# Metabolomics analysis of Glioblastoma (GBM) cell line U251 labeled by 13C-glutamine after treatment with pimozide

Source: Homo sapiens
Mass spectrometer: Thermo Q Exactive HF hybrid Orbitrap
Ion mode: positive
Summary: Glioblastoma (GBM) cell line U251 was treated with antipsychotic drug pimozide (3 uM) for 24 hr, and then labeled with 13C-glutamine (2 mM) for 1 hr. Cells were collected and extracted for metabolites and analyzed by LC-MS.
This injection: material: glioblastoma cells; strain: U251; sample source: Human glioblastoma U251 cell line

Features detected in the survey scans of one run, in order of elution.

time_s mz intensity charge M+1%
480 613.156 5.4e5 1 25
480 308.081 1.5e5 2 22
481 259.021 4.2e5 - -
481 277.031 2.0e5 - -
487 213.052 1.5e5 - -
498 160.180 1.4e5 - -
500 196.180 1.4e5 - -
502 170.092 2.8e5 - -
503 189.134 2.2e5 - -
506 341.002 6.3e5 - -
506 322.992 1.9e5 - -
506 362.984 1.3e5 - -
506 358.029 1.6e5 - -
507 243.026 1.5e5 - -
512 84.081 5.5e5 1 8
512 191.076 2.3e5 - -
513 129.102 3.9e5 - -
513 169.094 1.2e6 - -
518 841.775 2.0e5 - -
519 95.060 2.1e5 - -
519 194.032 4.2e5 - -
519 842.110 1.5e5 - -
519 265.112 2.3e5 - -
519 200.040 1.7e5 - -
519 93.045 1.4e5 - -
519 157.073 3.8e5 - -
519 841.943 2.1e5 - -
520 61.028 3.1e5 - -
520 74.096 3.3e5 - -
520 841.859 2.4e5 - -
520 841.611 1.9e5 - -
521 842.026 1.6e5 - -
521 176.115 4.3e5 - -
521 130.097 2.8e5 - -
521 158.092 2.3e5 - -
522 197.100 4.7e5 - -
522 70.065 1.3e5 - -
522 309.165 1.3e5 - -
522 129.138 5.1e5 - -
522 841.693 1.9e5 - -
522 222.112 4.9e5 1 14
522 843.528 1.4e5 - -
525 115.086 1.5e5 - -
525 142.122 1.7e5 - -
525 116.070 6.0e5 - -
525 192.159 1.8e5 - -
525 133.097 7.3e5 - -
526 204.123 6.9e5 1 11
526 152.070 3.2e5 - -
526 487.215 3.1e5 - -
526 325.161 2.4e5 1 17
526 172.144 3.0e5 - -
529 189.052 2.1e5 - -
529 168.123 7.1e5 - -
529 129.052 3.6e5 - -
529 635.099 1.7e5 - -
530 170.081 1.7e5 - -
530 158.154 4.8e5 1 11
531 124.083 2.0e5 - -
532 202.180 4.1e5 - -
532 307.043 1.8e5 - -
532 137.046 1.4e5 - -
532 102.127 6.0e5 - -
532 306.080 3.2e5 1 12
532 291.069 2.8e5 - -
532 152.056 1.3e5 - -
532 252.109 6.2e5 - -
532 284.098 3.3e5 - -
533 322.054 1.7e5 - -
533 89.071 1.6e5 - -
536 199.180 1.7e5 - -
537 280.090 2.5e5 - -
537 258.108 1.9e5 1 16
537 185.164 5.1e5 1 11
537 161.128 7.7e5 1 7
537 144.102 2.4e5 - -
538 102.115 1.7e5 - -
543 419.191 1.8e5 - -
543 267.120 3.3e5 - -
543 209.078 2.0e5 - -
548 258.108 6.7e5 1 13
548 280.090 6.1e5 1 13
549 247.128 2.3e5 - -
549 369.187 1.9e5 - -
550 435.161 2.3e5 - -
551 188.068 6.6e5 - -
551 204.042 2.0e5 - -
551 91.054 1.6e5 - -
551 345.151 7.4e5 - -
551 210.050 4.2e5 1 7
551 149.059 2.6e5 - -
551 107.049 2.5e5 - -
551 447.160 1.4e5 - -
551 357.151 3.9e5 - -
551 341.156 3.7e5 - -
551 419.192 2.6e5 1 22
551 300.681 1.8e5 2 33
551 387.198 1.4e5 - -
551 283.114 4.5e5 1 14
551 131.049 4.1e5 - -
551 361.125 4.7e5 - -
551 375.140 1.6e5 - -
551 339.140 1.5e5 - -
551 419.165 1.4e5 - -
551 229.202 1.1e6 - -
551 299.089 4.2e5 - -
551 373.124 3.0e5 - -
551 252.162 1.3e5 - -
551 287.146 1.6e5 - -
551 369.151 1.3e5 - -
552 355.152 1.3e5 - -
552 230.205 1.4e5 - -
554 218.186 1.4e5 - -
554 174.148 1.9e5 - -
554 172.144 1.8e5 - -
554 255.120 1.9e5 - -
555 257.186 2.7e5 1 14
555 253.104 1.9e5 - -
557 157.141 1.9e5 - -
560 272.118 1.3e5 - -
561 311.146 3.1e5 - -
561 269.136 3.4e5 - -
563 257.185 5.4e5 1 15
568 189.052 1.5e5 - -
568 168.123 6.7e5 - -
569 100.075 2.5e5 - -
569 112.112 2.3e5 - -
574 271.075 3.3e5 - -
577 177.007 5.5e5 - -
578 218.033 3.4e5 - -
578 131.162 1.4e5 - -
578 189.179 1.6e5 - -
579 181.028 1.8e5 - -
579 200.023 7.8e5 - -
579 158.996 4.5e5 - -
579 137.096 3.1e5 - -
581 116.986 3.9e5 - -
582 140.002 1.1e6 - -
582 158.012 5.8e5 - -
582 115.086 3.7e5 - -
583 130.134 1.9e5 - -
583 237.028 1.3e5 - -
584 198.172 1.5e5 - -
584 219.017 1.3e5 - -
587 266.124 2.6e5 - -
589 175.985 7.1e5 - -
589 177.980 3.0e5 - -
589 200.996 5.5e5 1 10
590 116.972 1.4e5 - -
590 159.970 4.6e5 - -
591 263.095 4.3e5 1 13
592 208.133 2.3e5 - -
593 295.114 1.8e5 - -
596 170.159 1.4e5 - -
599 139.094 1.4e5 - -
599 419.192 2.0e5 - -
600 234.181 4.2e5 1 11
600 173.128 1.6e5 - -
601 138.091 1.2e6 - -
601 336.250 1.8e5 - -
601 313.161 2.6e5 - -
603 239.175 2.4e5 - -
603 431.189 2.1e5 - -
603 393.223 1.9e5 - -
603 443.224 1.7e5 - -
603 471.221 1.5e5 - -
603 346.154 1.4e5 - -
603 493.224 1.4e5 - -
603 278.172 9.6e5 - -
603 260.070 4.6e5 - -
603 351.183 2.8e5 - -
603 459.223 2.4e5 1 34
603 489.232 1.9e5 - -
603 401.178 1.9e5 - -
603 564.260 1.7e5 1 22
603 187.144 1.4e5 - -
603 433.206 1.3e5 - -
604 202.107 7.5e5 - -
604 508.002 5.9e5 - -
604 359.167 3.0e5 - -
604 415.195 2.9e5 - -
604 502.225 1.6e5 - -
604 264.081 1.6e5 - -
604 473.236 1.4e5 - -
604 483.991 1.3e5 - -
604 233.078 3.1e5 - -
604 419.191 3.1e5 - -
604 490.226 2.4e5 - -
604 399.198 1.9e5 - -
604 477.177 1.4e5 - -
604 279.174 1.3e5 - -
604 95.085 2.1e5 - -
604 403.194 4.3e5 - -
604 184.096 2.9e5 - -
604 133.085 2.8e5 - -
604 218.108 2.0e5 - -
604 177.112 2.0e5 - -
604 371.167 1.7e5 - -
604 548.268 1.6e5 - -
604 517.262 1.4e5 - -
604 477.231 2.5e5 - -
604 146.154 2.3e5 - -
604 439.264 1.5e5 - -
604 451.264 1.4e5 - -
604 61.529 1.4e5 - -
605 298.186 3.4e5 - -
605 343.171 2.3e5 - -
605 417.209 1.8e5 - -
605 299.146 1.3e5 - -
605 199.127 3.2e5 - -
605 209.102 1.4e5 - -
605 231.083 3.9e5 - -
606 176.070 1.3e5 - -
607 86.096 4.5e5 - -
608 103.123 6.1e5 - -
610 330.159 1.4e5 - -
613 232.154 5.8e5 1 13
613 329.156 8.1e5 - -
613 163.968 1.7e5 - -
613 226.164 1.5e5 - -
614 182.078 1.7e5 - -
614 192.138 4.3e5 - -
615 327.140 3.0e5 - -
615 148.112 2.2e5 - -
616 173.128 1.4e5 - -
619 157.083 5.4e5 - -
622 312.300 2.4e5 - -
622 297.130 2.3e5 - -
622 489.232 1.4e5 - -
622 323.145 1.3e5 - -
623 271.115 9.9e5 - -
623 385.183 3.6e5 - -
623 211.094 2.7e5 - -
623 313.106 1.3e5 - -
623 247.172 1.3e5 - -
623 210.110 1.9e5 - -
623 419.190 2.1e5 - -
623 397.183 1.7e5 - -
623 285.130 4.8e5 1 15
629 123.084 1.5e5 - -
630 104.070 2.0e5 - -
632 338.217 1.4e5 - -
632 419.194 1.4e5 - -
633 196.117 1.3e5 - -
635 184.169 2.7e5 - -
635 164.091 2.3e5 - -
635 203.057 4.3e5 - -
635 179.040 4.5e5 1 16
636 160.045 5.7e5 - -
637 204.053 3.8e5 - -
637 221.050 3.5e5 - -
638 280.175 1.7e5 - -
638 119.019 5.8e5 1 13
638 144.032 6.4e5 - -
638 162.030 2.3e5 - -
638 183.061 4.3e5 - -
638 225.072 2.4e5 - -
639 143.035 5.3e5 1 12
639 186.042 6.3e5 - -
639 143.019 8.2e5 - -
639 101.008 7.8e5 1 13
640 244.066 1.6e5 - -
640 367.171 2.1e5 - -
641 163.027 2.5e5 - -
641 82.537 3.4e5 - -
643 73.084 1.1e6 - -
643 90.104 1.8e5 - -
643 451.300 2.3e5 - -
643 411.269 2.2e5 - -
643 405.258 1.5e5 - -
643 485.307 1.4e5 - -
643 90.110 9.8e5 - -
644 463.300 1.3e5 - -
644 407.274 2.7e5 - -
644 423.269 2.6e5 - -
644 481.311 1.6e5 - -
644 395.274 3.4e5 - -
644 125.024 3.2e5 - -
644 222.148 1.3e5 - -
644 185.047 6.9e5 - -
644 469.311 2.1e5 - -
644 349.232 1.7e5 - -
644 361.232 1.7e5 - -
644 203.040 4.2e5 - -
644 126.022 4.2e5 - -
644 82.998 1.6e5 - -
644 145.016 1.3e5 - -
646 136.112 3.2e5 - -
647 270.154 1.6e5 - -
650 206.100 1.1e6 - -
650 146.060 2.1e5 - -
650 159.091 3.4e5 1 21
650 261.144 2.1e5 - -
652 299.088 1.9e5 - -
652 135.101 1.8e5 - -
653 241.154 2.4e5 - -
655 270.191 2.2e5 - -
656 297.201 1.9e5 - -
656 277.104 3.8e5 - -
656 262.134 1.5e5 - -
660 253.128 2.0e5 - -
660 275.110 2.4e5 - -
660 270.154 3.0e5 - -
660 148.112 3.6e5 1 13
664 401.152 1.3e5 - -
665 207.112 3.0e5 - -
666 261.144 3.2e5 1 14
669 312.265 2.3e5 1 20
669 104.070 2.0e5 - -
670 144.065 3.6e5 - -
670 214.050 3.2e5 - -
670 192.069 8.8e5 1 9
671 301.104 2.1e5 - -
671 419.190 1.8e5 - -
671 435.161 1.7e5 - -
671 477.230 1.5e5 - -
671 343.115 1.4e5 - -
672 146.059 1.6e5 - -
672 123.084 1.4e5 - -
672 164.091 2.7e5 - -
672 373.124 2.5e5 - -
672 233.102 2.2e5 - -
672 401.179 1.5e5 - -
672 419.165 1.5e5 - -
672 255.084 1.5e5 - -
672 61.048 1.7e5 - -
672 172.144 1.6e5 - -
672 115.088 1.3e5 - -
673 136.073 3.5e5 - -
673 371.167 1.3e5 - -
674 299.088 3.1e5 - -
674 397.183 1.3e5 - -
674 283.094 1.3e5 - -
674 287.089 5.5e5 - -
674 357.130 1.8e5 - -
674 347.217 1.3e5 - -
674 375.141 1.3e5 - -
674 345.129 3.4e5 - -
681 140.143 1.4e5 - -
682 182.154 2.6e5 - -
684 258.662 2.0e5 - -
686 240.143 5.8e5 - -
686 223.117 4.5e5 - -
688 244.154 3.8e5 - -
689 142.159 2.9e5 - -
689 213.072 1.6e5 - -
690 253.191 1.3e5 - -
690 381.188 2.4e5 - -
691 147.162 7.0e5 - -
691 72.081 7.0e5 - -
692 178.107 5.6e5 - -
692 116.070 4.9e5 - -
692 113.115 1.9e5 - -
692 230.187 1.6e5 - -
692 305.156 5.3e5 1 15
692 459.368 1.4e5 - -
693 144.081 1.8e5 - -
693 209.138 3.2e5 - -
693 226.164 1.4e5 - -
694 130.142 4.8e5 - -
694 61.028 4.4e5 - -
694 321.130 1.6e5 - -
695 279.685 1.4e5 - -
695 148.171 1.9e5 - -
697 75.091 5.7e5 - -
698 227.175 5.4e5 - -
699 314.180 6.0e5 - -
699 75.091 4.6e5 - -
699 60.064 4.1e5 - -
702 222.148 1.3e5 - -
703 254.102 1.7e5 - -
705 156.102 2.7e5 - -
706 196.094 3.2e5 - -
706 174.112 2.9e5 - -
706 128.107 1.5e5 - -
708 671.331 1.3e5 3 71
708 670.997 1.3e5 - -
711 147.055 2.3e5 - -
712 124.075 2.2e5 - -
715 246.169 8.9e5 - -
716 131.081 1.6e5 - -
716 186.112 1.3e5 - -
717 125.059 2.4e5 - -
718 190.107 1.5e5 - -
719 401.179 1.3e5 - -
721 419.188 1.6e5 - -
721 209.078 2.1e5 - -
724 243.121 1.4e5 - -
725 246.169 5.8e5 1 13
725 327.200 2.7e5 - -
725 326.279 9.0e5 1 20
725 238.164 4.6e5 - -
726 257.099 2.1e5 - -
726 252.144 9.5e5 - -
727 235.117 2.5e5 - -
727 218.138 2.8e5 - -
727 144.102 2.0e5 - -
727 223.094 1.6e5 - -
729 155.154 2.9e5 - -
731 237.697 2.4e5 - -
